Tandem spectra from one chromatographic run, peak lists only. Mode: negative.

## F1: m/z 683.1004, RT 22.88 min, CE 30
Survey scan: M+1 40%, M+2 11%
strong (>30%): 124.9744 161.7995 429.5212 434.3235 517.0389

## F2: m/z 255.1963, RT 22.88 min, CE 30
strong (>30%): 255.2328
weak (<5%): 255.2042

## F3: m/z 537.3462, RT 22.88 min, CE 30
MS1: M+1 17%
strong (>30%): 59.0139 146.9669 366.4361 463.0947 477.3239

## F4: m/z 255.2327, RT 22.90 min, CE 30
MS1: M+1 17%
strong (>30%): 255.2328
weak (<5%): 255.1617 255.2044 255.3036

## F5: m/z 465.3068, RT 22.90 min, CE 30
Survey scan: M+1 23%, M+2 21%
strong (>30%): 59.0138 405.2870
medium (5-30%): 61.9884 288.8506

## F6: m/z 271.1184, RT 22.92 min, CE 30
strong (>30%): 75.5364 83.1256 91.7395 181.1298 202.2837 271.1199

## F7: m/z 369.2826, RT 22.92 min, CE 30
strong (>30%): 59.0138 99.0090 369.2849
medium (5-30%): 61.9885 160.0470

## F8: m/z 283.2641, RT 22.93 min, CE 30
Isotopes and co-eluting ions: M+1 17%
strong (>30%): 283.2642
weak (<5%): 283.1827 283.3292 283.3464

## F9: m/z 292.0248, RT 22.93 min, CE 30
strong (>30%): 59.0139 61.9883 248.2027
medium (5-30%): 279.9777

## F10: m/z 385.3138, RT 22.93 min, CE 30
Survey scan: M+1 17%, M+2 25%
strong (>30%): 59.0140 87.9191 165.9205 369.2817 385.3179

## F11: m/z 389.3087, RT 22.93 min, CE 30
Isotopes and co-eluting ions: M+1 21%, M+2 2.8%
strong (>30%): 59.0139
weak (<5%): 143.9914

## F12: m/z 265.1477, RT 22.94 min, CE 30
strong (>30%): 121.0292 265.1478
medium (5-30%): 112.9961 185.0395 190.1965

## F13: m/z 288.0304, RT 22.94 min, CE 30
strong (>30%): 59.0138
medium (5-30%): 203.9729 227.9729
weak (<5%): 185.9625 228.9805

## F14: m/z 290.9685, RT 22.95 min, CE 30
strong (>30%): 61.9882
medium (5-30%): 59.0139 127.0009
weak (<5%): 58.0331 59.9968 77.0629 81.9997

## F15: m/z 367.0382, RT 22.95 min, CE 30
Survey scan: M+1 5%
strong (>30%): 121.0292 203.0324
medium (5-30%): 72.9803 141.0168 141.8379 152.0700 239.9155 284.2686 359.8618

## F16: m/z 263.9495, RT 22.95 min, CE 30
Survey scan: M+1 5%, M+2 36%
strong (>30%): 59.1694 83.4599 91.1464 97.7460 103.2779 112.0325 139.2235 165.7407

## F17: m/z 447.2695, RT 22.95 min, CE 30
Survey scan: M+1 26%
strong (>30%): 131.9216 161.9817 283.2628 365.2700

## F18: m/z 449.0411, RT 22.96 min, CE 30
strong (>30%): 121.0295 203.0327

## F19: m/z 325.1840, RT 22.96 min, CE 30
strong (>30%): 325.1883
medium (5-30%): 61.9887 65.6112 168.5263

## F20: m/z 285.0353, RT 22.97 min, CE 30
strong (>30%): 121.0292
medium (5-30%): 59.0138 82.9049 203.0325

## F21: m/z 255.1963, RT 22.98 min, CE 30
strong (>30%): 121.9231

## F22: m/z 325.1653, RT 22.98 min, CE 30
strong (>30%): 61.9886

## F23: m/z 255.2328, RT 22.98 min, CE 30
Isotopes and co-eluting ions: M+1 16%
strong (>30%): 255.2328
weak (<5%): 255.1618 255.2045 255.2872 255.3031

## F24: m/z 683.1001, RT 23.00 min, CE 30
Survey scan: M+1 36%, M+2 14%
strong (>30%): 171.3995 216.2009

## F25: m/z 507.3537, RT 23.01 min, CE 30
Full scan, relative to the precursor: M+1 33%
strong (>30%): 59.0139
medium (5-30%): 141.0892 181.2282 227.1353

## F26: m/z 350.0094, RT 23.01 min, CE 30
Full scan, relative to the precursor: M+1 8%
strong (>30%): 59.0138 121.0293
medium (5-30%): 61.9883 80.1916 80.3710 88.8234 100.6636

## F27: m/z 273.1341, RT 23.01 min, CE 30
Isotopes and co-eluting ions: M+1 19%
strong (>30%): 53.9572 57.4768 86.7116 273.1365

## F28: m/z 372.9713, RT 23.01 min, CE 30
strong (>30%): 59.0139 61.9882 143.9915
medium (5-30%): 127.0016

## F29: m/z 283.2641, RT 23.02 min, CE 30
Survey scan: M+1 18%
strong (>30%): 283.2641
weak (<5%): 283.1830 283.3470

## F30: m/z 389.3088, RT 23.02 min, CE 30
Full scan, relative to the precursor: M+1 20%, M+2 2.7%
strong (>30%): 59.0138
weak (<5%): 143.9916

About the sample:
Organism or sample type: Caenorhabditis elegans
MS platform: Thermo Orbitrap ID-X Tribrid
Genotype: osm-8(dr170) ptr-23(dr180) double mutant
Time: day 1 adult
Material: whole worms (day 1 adults)
Method: negative mode lipidomics, C18
Medium: NGM plates with OP50, 51 mM NaCl
Sample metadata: sample source: C.Elegans tissue
Dataset: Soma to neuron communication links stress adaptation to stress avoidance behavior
